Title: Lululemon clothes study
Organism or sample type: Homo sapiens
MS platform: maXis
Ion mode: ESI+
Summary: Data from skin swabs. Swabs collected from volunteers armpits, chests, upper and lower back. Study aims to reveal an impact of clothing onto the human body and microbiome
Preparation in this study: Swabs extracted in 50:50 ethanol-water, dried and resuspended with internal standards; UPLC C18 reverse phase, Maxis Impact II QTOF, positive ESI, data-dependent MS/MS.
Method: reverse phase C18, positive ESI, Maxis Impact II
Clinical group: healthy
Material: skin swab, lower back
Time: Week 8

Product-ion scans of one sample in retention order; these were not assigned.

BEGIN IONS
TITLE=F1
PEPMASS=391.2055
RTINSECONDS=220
391.208 100
389.253 48
245.141 16
227.128 14
171.104 11
371.167 10
203.088 10
389.200 10
204.088 9
271.163 9
333.162 9
123.044 9
158.076 9
188.118 8
251.120 8
257.102 8
305.164 8
321.191 8
179.114 8
278.087 8
193.787 8
213.102 8
263.065 8
105.076 7
125.089 7
143.112 7
269.738 7
289.134 7
348.223 7
314.185 7
165.057 7
243.020 7
235.094 7
247.110 7
279.117 7
353.205 7
END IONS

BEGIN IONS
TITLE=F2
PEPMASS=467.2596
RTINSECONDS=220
467.260 100
465.252 47
141.096 24
431.259 23
251.119 22
227.132 21
409.222 21
449.251 20
143.109 19
178.081 19
120.055 19
257.146 19
365.195 19
109.061 18
362.109 18
407.233 18
265.081 17
354.145 17
86.951 16
117.084 16
122.097 16
217.151 16
347.176 16
177.105 16
208.106 16
249.106 16
250.113 16
351.650 16
352.267 16
125.099 15
147.115 15
158.071 15
191.102 15
249.143 15
265.177 15
279.096 15
END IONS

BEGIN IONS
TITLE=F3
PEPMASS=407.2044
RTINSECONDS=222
407.204 100
293.129 47
183.101 39
187.024 37
252.128 36
405.188 36
405.224 35
227.127 34
374.225 33
390.185 33
254.134 32
211.098 31
251.123 31
276.074 31
308.159 31
196.103 30
217.124 29
239.120 29
246.112 28
212.176 27
391.210 27
163.077 25
203.110 25
274.142 25
291.124 25
325.010 25
101.059 25
139.116 25
200.153 25
253.158 25
291.216 25
375.219 25
389.210 25
171.098 24
321.208 24
192.088 23
END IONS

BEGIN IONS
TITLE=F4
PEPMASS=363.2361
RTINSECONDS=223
203.127 100
361.168 88
345.226 83
346.230 58
217.141 55
97.103 51
117.058 51
128.081 47
133.078 46
156.076 46
143.106 45
248.169 45
251.082 45
129.079 42
147.055 42
205.143 42
96.095 41
132.106 41
327.110 41
331.193 41
254.181 39
182.074 38
223.089 38
101.061 36
124.090 36
168.074 36
209.104 36
165.095 34
275.162 34
347.216 34
355.071 34
108.088 33
179.036 33
181.048 33
187.128 33
199.132 33
END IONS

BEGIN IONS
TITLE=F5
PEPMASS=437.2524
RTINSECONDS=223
435.236 100
437.252 67
418.225 32
83.088 27
237.126 27
213.166 25
271.166 24
324.723 24
221.089 24
313.164 24
421.248 24
257.132 23
412.725 23
123.078 22
180.117 22
181.057 22
287.129 22
229.153 21
241.083 21
373.197 21
419.204 21
251.122 20
357.240 20
274.096 20
276.127 20
367.234 20
387.203 20
223.164 19
233.086 19
251.019 19
393.214 19
187.117 18
255.093 18
311.233 18
341.661 18
357.112 18
END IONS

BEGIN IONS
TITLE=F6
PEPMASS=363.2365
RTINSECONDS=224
345.230 100
217.143 86
345.193 64
167.071 62
125.087 48
327.219 48
271.150 45
133.103 44
361.185 44
253.109 41
307.205 41
185.114 40
300.160 40
321.237 40
343.205 40
101.063 39
102.014 39
127.120 39
249.159 39
129.086 38
169.131 38
199.126 38
332.168 38
102.063 36
155.104 36
263.123 36
290.340 36
303.204 36
308.197 36
309.214 36
347.164 36
97.103 35
198.084 35
221.101 35
225.218 35
265.143 35
END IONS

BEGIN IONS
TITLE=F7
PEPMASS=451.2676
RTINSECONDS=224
451.267 100
449.250 49
431.231 36
189.113 29
245.142 23
449.152 20
449.185 20
415.257 19
393.234 19
433.188 18
277.166 17
201.085 16
296.154 16
177.133 15
270.114 15
135.119 14
261.132 14
364.697 14
117.071 14
449.695 14
433.224 13
227.129 13
301.093 13
335.175 13
374.202 13
405.204 13
107.086 12
209.118 12
211.098 12
219.095 12
239.086 12
269.120 12
367.147 12
417.254 12
109.105 12
183.100 12
END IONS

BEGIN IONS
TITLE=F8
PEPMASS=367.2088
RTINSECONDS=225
367.209 100
195.099 56
365.192 55
349.200 51
365.236 50
249.144 46
99.042 41
267.152 36
297.180 30
123.040 30
167.112 28
307.208 28
198.139 26
85.065 26
179.114 24
251.092 24
321.173 24
350.206 24
207.099 23
250.159 23
350.235 23
351.086 23
99.054 23
166.102 23
195.081 23
181.099 22
233.156 22
308.212 22
223.096 21
303.222 21
126.997 20
152.114 20
169.121 20
245.201 20
311.187 20
322.209 20
END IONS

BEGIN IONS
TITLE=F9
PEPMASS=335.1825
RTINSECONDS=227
335.185 100
233.108 32
109.066 26
119.086 26
306.153 25
253.179 23
328.679 23
121.060 21
195.145 21
190.079 21
237.123 20
291.196 20
221.063 19
309.167 19
152.077 19
176.075 19
202.111 19
234.106 19
227.066 18
169.077 18
225.147 18
97.028 17
273.180 17
318.214 17
324.164 17
113.023 16
282.167 16
299.203 16
106.866 16
237.093 16
307.269 16
185.066 15
235.177 15
183.104 14
147.118 14
179.071 14
END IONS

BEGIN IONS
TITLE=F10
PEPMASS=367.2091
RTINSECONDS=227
367.208 100
350.208 40
349.203 34
197.080 30
365.191 30
97.050 29
276.207 26
164.122 25
160.060 24
243.172 24
246.144 23
165.085 22
254.147 22
349.238 22
163.077 21
320.164 21
137.059 20
166.089 20
166.973 20
243.147 20
332.191 20
333.189 20
155.085 19
165.131 19
195.109 19
329.185 19
124.079 19
165.067 19
225.147 19
331.222 19
333.248 19
338.110 19
183.107 18
335.177 18
365.082 18
123.122 17
END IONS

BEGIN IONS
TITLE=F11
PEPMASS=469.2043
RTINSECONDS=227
469.204 100
467.264 69
269.140 22
251.124 21
449.251 19
231.131 18
209.116 15
400.781 15
211.078 15
217.142 15
306.372 15
167.098 14
253.141 14
254.086 14
325.168 14
467.014 14
125.057 13
173.128 13
255.116 13
405.287 13
183.105 13
301.173 13
435.273 13
215.070 12
369.111 12
186.111 12
225.089 12
225.113 12
297.132 12
123.048 12
233.153 12
355.203 12
423.172 12
455.181 12
135.085 11
198.134 11
END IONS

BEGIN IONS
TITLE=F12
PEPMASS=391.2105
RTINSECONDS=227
391.212 100
389.246 21
125.097 15
389.187 13
389.158 13
312.200 12
175.091 11
213.123 11
249.149 11
177.081 10
347.098 10
229.096 9
357.237 9
225.081 9
141.101 9
114.095 8
143.107 8
216.124 8
251.127 8
375.216 8
145.065 8
177.038 8
221.134 8
235.094 8
257.144 8
302.193 8
349.160 8
109.061 7
179.037 7
255.161 7
303.142 7
339.174 7
339.227 7
358.246 7
122.106 7
183.099 7
END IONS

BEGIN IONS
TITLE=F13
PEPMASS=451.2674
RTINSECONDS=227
451.266 100
449.250 36
431.225 26
245.139 24
389.193 22
433.221 18
449.293 17
171.102 15
335.187 15
184.154 15
261.141 15
169.088 14
263.122 14
209.093 13
303.142 13
127.074 13
236.082 13
139.050 12
237.102 12
243.122 12
299.082 12
84.007 12
200.145 12
264.084 12
176.054 12
341.172 12
140.083 11
151.074 11
391.215 11
403.153 11
435.257 11
191.113 11
353.004 11
131.090 10
187.101 10
203.059 10
END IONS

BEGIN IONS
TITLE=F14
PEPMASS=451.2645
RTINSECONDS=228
451.267 100
449.246 91
227.131 23
434.258 22
431.233 21
191.097 18
377.191 18
394.225 17
430.227 15
183.102 15
322.169 15
180.074 14
371.257 14
417.278 14
193.100 13
316.203 13
135.064 13
139.075 13
417.255 13
433.293 13
213.120 13
323.114 13
115.112 12
281.150 12
435.514 12
247.107 12
261.139 12
315.208 12
415.253 12
217.113 11
249.155 11
291.196 11
143.071 11
291.128 11
203.197 11
261.099 11
END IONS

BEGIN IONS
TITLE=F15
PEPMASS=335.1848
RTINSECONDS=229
335.182 100
333.165 14
227.739 12
176.067 11
321.055 9
226.116 9
254.006 9
175.093 8
321.101 8
217.153 8
189.094 8
299.181 7
147.122 7
194.186 7
259.046 7
291.192 7
304.148 7
239.099 7
249.189 7
319.282 7
320.078 7
124.083 7
166.092 7
184.075 7
203.049 7
159.114 6
179.076 6
123.113 6
317.148 6
185.117 6
189.127 6
235.155 6
239.120 6
278.219 6
301.214 6
244.091 6
END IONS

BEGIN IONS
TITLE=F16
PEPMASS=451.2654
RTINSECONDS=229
451.267 100
449.215 39
449.252 37
227.132 25
433.210 21
139.059 17
139.081 17
449.182 17
349.216 16
235.170 16
110.076 15
276.077 15
336.190 15
269.081 14
275.119 14
318.107 14
353.137 14
375.686 14
398.244 14
443.269 14
448.694 14
267.108 13
315.190 13
215.130 13
222.055 13
361.191 13
271.126 13
140.142 12
282.183 12
295.151 12
391.210 12
435.260 12
413.218 12
448.277 12
104.034 11
231.135 11
END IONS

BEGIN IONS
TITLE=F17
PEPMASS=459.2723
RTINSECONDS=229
459.272 100
416.266 80
398.265 55
246.171 50
271.169 46
441.259 45
154.122 42
417.267 42
228.160 40
97.107 39
457.239 37
416.414 33
255.124 32
227.125 31
351.164 31
442.266 29
417.122 28
187.040 27
228.129 27
289.181 27
448.724 26
229.144 25
311.218 25
437.664 25
457.203 25
457.337 25
290.153 24
325.193 24
125.094 23
172.136 23
200.100 23
258.108 23
109.103 23
228.105 23
266.133 23
168.146 22
END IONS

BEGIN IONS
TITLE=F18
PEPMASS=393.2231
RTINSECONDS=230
393.221 100
391.212 38
375.253 24
227.111 21
214.054 19
288.152 18
356.179 18
360.200 18
223.101 17
290.102 17
253.150 17
252.093 16
308.173 16
109.032 16
159.053 16
239.089 16
265.113 16
378.141 16
127.111 15
153.122 15
187.149 15
189.097 15
119.088 14
191.118 14
206.091 14
312.858 14
357.245 14
218.108 14
257.171 14
338.059 14
358.106 14
358.242 14
233.186 13
341.252 13
355.221 13
375.177 13
END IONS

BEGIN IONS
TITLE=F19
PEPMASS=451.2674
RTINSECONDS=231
451.266 100
449.251 55
431.225 29
251.161 26
449.215 23
249.141 18
213.117 14
207.101 12
234.157 12
433.255 12
267.144 11
153.058 11
434.257 11
221.089 10
422.189 10
449.170 10
245.141 10
337.130 10
442.251 10
125.097 9
349.219 9
223.057 9
279.147 9
435.189 9
175.103 9
184.081 9
199.096 9
353.238 9
109.030 9
143.080 9
186.083 9
319.152 9
334.171 9
432.249 9
109.101 8
246.143 8
END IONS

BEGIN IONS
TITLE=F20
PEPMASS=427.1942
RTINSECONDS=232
427.198 100
425.215 83
225.110 73
425.167 14
409.205 13
177.062 12
226.111 12
266.107 11
360.201 11
232.084 10
97.101 10
225.059 9
310.141 9
109.066 9
221.141 9
125.094 9
269.186 9
345.219 9
349.138 9
247.210 9
251.127 9
402.158 9
407.241 9
171.100 8
240.105 8
173.097 8
175.106 8
275.159 8
334.124 8
399.188 8
100.085 8
181.129 8
223.128 8
410.287 8
153.095 8
224.905 8
END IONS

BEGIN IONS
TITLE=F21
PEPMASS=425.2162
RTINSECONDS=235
425.215 100
293.205 26
423.195 21
139.074 19
165.128 19
307.181 19
193.050 17
219.137 17
109.068 16
165.054 16
213.126 16
151.075 16
176.117 16
227.132 16
251.092 16
411.238 16
205.092 15
218.024 15
248.138 15
339.699 15
410.205 15
349.290 15
143.109 14
173.118 14
201.031 14
273.118 14
409.266 14
128.079 14
175.123 14
189.095 14
240.101 14
273.167 14
313.130 14
329.199 14
335.141 14
281.174 13
END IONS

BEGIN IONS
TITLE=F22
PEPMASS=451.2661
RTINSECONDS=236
451.266 100
449.254 72
449.223 24
251.160 23
245.135 21
335.179 18
393.223 18
251.125 17
309.167 17
195.109 14
139.046 13
294.136 13
397.149 13
401.184 13
138.101 12
263.102 12
279.177 12
368.217 12
414.237 12
431.243 12
308.160 11
361.136 11
444.189 11
163.075 11
172.102 11
225.108 11
381.764 11
413.209 11
433.238 11
436.213 11
227.128 11
368.243 11
146.057 10
257.188 10
386.236 10
433.265 10
END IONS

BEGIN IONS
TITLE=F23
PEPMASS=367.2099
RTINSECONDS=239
367.207 100
365.195 41
351.251 40
195.142 24
203.143 24
183.099 23
195.181 22
231.172 20
233.150 20
181.086 19
215.061 19
279.087 19
349.197 19
220.107 18
240.014 18
323.154 18
165.092 17
277.214 17
206.114 17
123.116 16
149.095 16
171.082 16
183.153 16
203.103 16
221.193 16
249.221 16
351.209 16
138.103 16
167.103 16
198.099 16
251.120 16
276.220 16
290.144 16
364.983 16
365.340 16
113.099 15
END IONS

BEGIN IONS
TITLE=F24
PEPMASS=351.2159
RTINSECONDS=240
351.212 100
349.200 49
175.070 44
333.213 40
333.171 30
100.063 26
225.102 24
227.123 24
182.154 24
135.105 23
289.228 22
349.147 22
101.093 22
293.170 22
208.103 21
147.118 20
119.083 20
164.111 20
316.167 20
269.192 19
147.084 18
163.095 18
181.083 18
248.207 18
271.159 18
152.079 18
207.139 18
215.055 18
215.134 18
274.172 18
297.153 18
99.043 17
113.059 17
125.092 17
199.157 17
208.137 17
END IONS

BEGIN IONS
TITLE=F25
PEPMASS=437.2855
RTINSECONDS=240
437.286 100
435.266 85
419.264 25
163.090 24
107.088 23
202.125 23
403.262 22
117.073 22
191.146 22
292.175 22
351.138 22
163.072 21
207.097 21
251.127 21
336.166 21
349.201 21
121.104 20
157.120 20
176.104 20
195.097 20
131.069 19
263.091 19
377.232 19
428.704 19
109.068 18
181.057 18
223.101 18
373.285 18
403.212 18
161.062 17
169.077 17
335.217 17
193.080 17
213.129 17
222.088 17
279.080 17
END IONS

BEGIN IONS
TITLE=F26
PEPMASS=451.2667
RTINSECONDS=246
451.266 100
433.257 23
309.165 21
449.208 20
227.120 16
449.250 15
335.184 14
413.218 12
223.131 12
139.048 11
261.106 10
251.123 10
252.130 10
195.104 9
237.110 9
244.085 9
183.098 8
187.098 8
275.154 8
293.132 8
249.224 8
283.161 8
352.184 8
414.231 7
395.245 7
434.225 7
125.099 7
277.178 7
297.176 7
315.116 7
347.182 7
413.245 7
415.281 7
209.089 7
268.137 7
281.136 7
END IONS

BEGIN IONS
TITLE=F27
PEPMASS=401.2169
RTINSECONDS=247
401.216 100
157.088 21
175.096 17
189.114 17
383.201 17
227.127 16
282.116 14
213.115 12
324.148 12
97.101 11
190.062 11
386.200 11
110.110 11
340.254 10
111.076 10
171.100 10
381.199 10
267.173 10
381.000 10
395.138 10
191.126 9
245.138 9
272.085 9
282.139 9
293.219 9
381.238 9
85.050 9
184.075 9
198.116 9
243.132 9
257.152 9
277.233 9
323.185 9
130.045 9
135.082 9
142.110 9
END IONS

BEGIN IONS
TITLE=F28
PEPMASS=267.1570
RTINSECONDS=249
267.153 100
97.067 21
147.118 21
167.107 21
141.089 20
226.173 19
162.082 19
137.131 17
231.140 17
83.084 17
211.095 16
251.269 16
91.048 15
247.990 15
207.133 14
181.118 13
221.077 13
224.138 13
233.150 13
249.108 13
249.139 13
161.079 11
232.178 9
END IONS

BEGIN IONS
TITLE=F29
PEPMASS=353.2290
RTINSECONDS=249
353.229 100
351.208 15
337.251 7
138.061 7
229.048 6
229.075 6
136.054 6
290.248 6
114.093 6
182.076 6
237.111 6
337.199 6
151.076 6
206.097 6
220.140 6
249.155 6
264.103 6
293.173 6
333.210 6
95.051 6
109.065 6
159.071 6
167.107 6
189.053 6
335.220 6
125.061 5
241.148 5
334.215 5
173.143 5
253.077 5
255.179 5
184.075 5
308.148 5
351.269 5
123.091 5
295.144 5
END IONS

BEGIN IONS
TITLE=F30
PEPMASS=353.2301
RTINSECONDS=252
353.231 100
351.210 34
351.174 21
176.080 18
213.109 16
333.162 16
205.120 15
263.227 15
99.069 14
206.145 14
207.064 14
225.102 13
271.123 13
302.137 13
316.174 13
318.164 13
335.126 13
351.695 13
137.061 12
149.100 12
175.106 12
192.130 12
251.168 12
337.148 12
195.159 12
238.176 12
263.130 12
294.246 12
195.031 11
221.068 11
334.244 11
229.135 11
291.196 11
300.243 11
338.188 11
163.110 10
END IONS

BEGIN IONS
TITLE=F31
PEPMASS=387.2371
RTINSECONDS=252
387.236 100
385.252 45
369.249 42
224.162 42
138.129 41
125.099 39
129.093 35
332.230 35
75.975 34
307.184 34
137.026 33
205.086 33
269.225 33
367.269 33
184.131 32
314.074 32
257.181 30
285.081 30
153.057 29
207.064 29
99.081 28
214.122 28
223.066 28
83.084 27
100.079 27
122.097 27
135.082 27
137.054 27
165.089 27
189.114 27
205.120 27
230.131 27
137.094 26
157.081 26
190.117 26
235.094 26
END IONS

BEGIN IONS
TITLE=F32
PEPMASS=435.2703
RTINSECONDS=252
435.268 100
433.243 21
417.258 18
167.083 16
417.221 14
277.147 13
414.961 11
107.090 11
282.066 11
135.091 11
251.133 11
177.050 11
353.411 10
377.192 10
301.086 10
387.207 10
417.156 10
171.077 9
183.115 9
140.041 9
223.105 9
247.069 9
418.726 9
137.095 9
195.086 9
203.128 9
378.234 9
166.089 9
173.122 9
231.096 9
253.128 9
401.223 9
207.064 8
250.130 8
377.231 8
397.176 8
END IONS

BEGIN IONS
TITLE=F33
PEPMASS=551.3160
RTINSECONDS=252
551.323 100
549.295 47
549.335 41
184.070 38
533.306 29
393.235 28
531.299 26
165.069 23
435.228 21
521.311 20
308.156 19
109.061 19
350.173 19
404.224 19
509.264 19
85.063 18
203.072 18
240.107 18
340.124 18
395.103 18
80.055 18
464.280 18
224.105 17
493.373 17
205.120 17
321.173 17
333.201 17
368.208 17
471.257 17
548.348 17
335.192 16
369.161 16
513.283 16
209.078 16
337.112 16
548.563 16
END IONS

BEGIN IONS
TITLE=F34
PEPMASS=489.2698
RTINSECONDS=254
107.085 100
487.233 93
473.226 87
470.242 75
331.193 70
233.114 67
285.110 64
121.095 59
133.101 59
196.178 59
221.137 59
97.066 57
177.112 57
290.829 57
327.175 57
300.157 56
434.222 56
279.127 54
263.123 52
278.210 52
355.177 52
388.191 52
303.115 51
351.146 51
403.168 51
474.198 51
151.072 49
167.060 49
178.121 49
245.152 49
379.200 49
105.035 48
211.064 48
295.169 48
316.681 48
472.274 48
END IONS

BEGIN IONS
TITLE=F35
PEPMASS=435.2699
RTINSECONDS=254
435.267 100
433.245 33
226.090 20
417.220 20
293.139 17
233.089 14
123.115 14
265.153 14
250.156 13
337.167 13
113.055 13
183.163 13
297.105 13
348.185 13
304.204 12
354.141 12
433.067 12
269.140 12
93.066 11
121.056 11
202.122 11
262.127 11
268.148 11
324.149 11
399.303 11
416.268 11
151.015 11
208.076 11
95.086 10
175.120 10
189.111 10
211.092 10
220.098 10
251.123 10
417.268 10
107.049 10
END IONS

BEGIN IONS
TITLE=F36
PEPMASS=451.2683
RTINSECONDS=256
245.139 100
239.126 71
415.232 69
227.128 68
189.111 50
451.268 37
433.256 33
246.141 32
449.251 27
416.239 18
171.104 17
245.070 17
397.220 15
228.129 14
190.115 12
247.144 12
398.224 11
233.081 11
125.095 11
267.119 11
153.090 8
237.132 8
151.069 8
97.067 7
234.153 7
135.084 7
217.113 7
249.148 7
415.095 7
434.248 7
183.103 6
189.144 6
194.119 6
157.093 6
241.080 6
247.092 6
END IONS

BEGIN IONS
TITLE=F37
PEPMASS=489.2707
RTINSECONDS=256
227.129 100
487.204 69
335.184 60
261.042 59
301.164 56
471.259 47
289.073 45
243.031 44
487.160 40
271.128 37
245.140 36
189.108 34
273.107 33
283.156 33
262.145 24
317.075 24
268.128 24
377.193 24
472.262 24
221.048 23
292.683 23
165.087 23
171.099 23
279.041 23
280.069 23
125.099 22
173.133 22
255.100 22
339.122 22
473.256 22
182.130 21
272.148 21
289.137 21
143.107 21
182.157 21
283.080 21
END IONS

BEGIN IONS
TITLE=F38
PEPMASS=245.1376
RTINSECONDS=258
245.137 100
217.148 40
125.096 37
222.103 35
161.143 30
168.144 29
227.078 29
227.139 28
234.100 28
103.037 27
236.097 26
121.106 25
226.224 24
81.950 24
228.134 24
205.083 22
135.115 20
227.054 20
166.136 20
109.103 19
229.136 19
189.114 18
146.064 17
209.113 14
END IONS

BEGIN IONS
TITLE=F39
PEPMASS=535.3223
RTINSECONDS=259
535.322 100
533.303 28
335.175 27
517.319 22
291.070 19
475.265 19
231.117 18
217.083 16
421.666 16
99.051 15
261.106 15
332.651 15
419.232 15
165.087 14
168.074 14
349.201 13
292.112 13
359.243 13
153.093 12
267.161 12
309.170 12
163.113 12
285.020 12
508.294 12
163.042 11
265.141 11
487.196 11
503.345 11
221.141 11
287.164 11
354.187 11
432.150 11
149.071 11
207.104 11
289.140 11
313.136 11
END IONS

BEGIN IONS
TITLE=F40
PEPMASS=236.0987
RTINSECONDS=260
236.102 100
227.061 41
218.091 32
174.051 31
165.120 30
125.097 29
174.135 29
217.095 29
119.085 28
209.043 27
189.122 24
190.052 22
191.143 22
215.028 22
177.123 21
191.096 21
192.094 18
210.052 18
231.056 18
97.099 17
135.047 14
END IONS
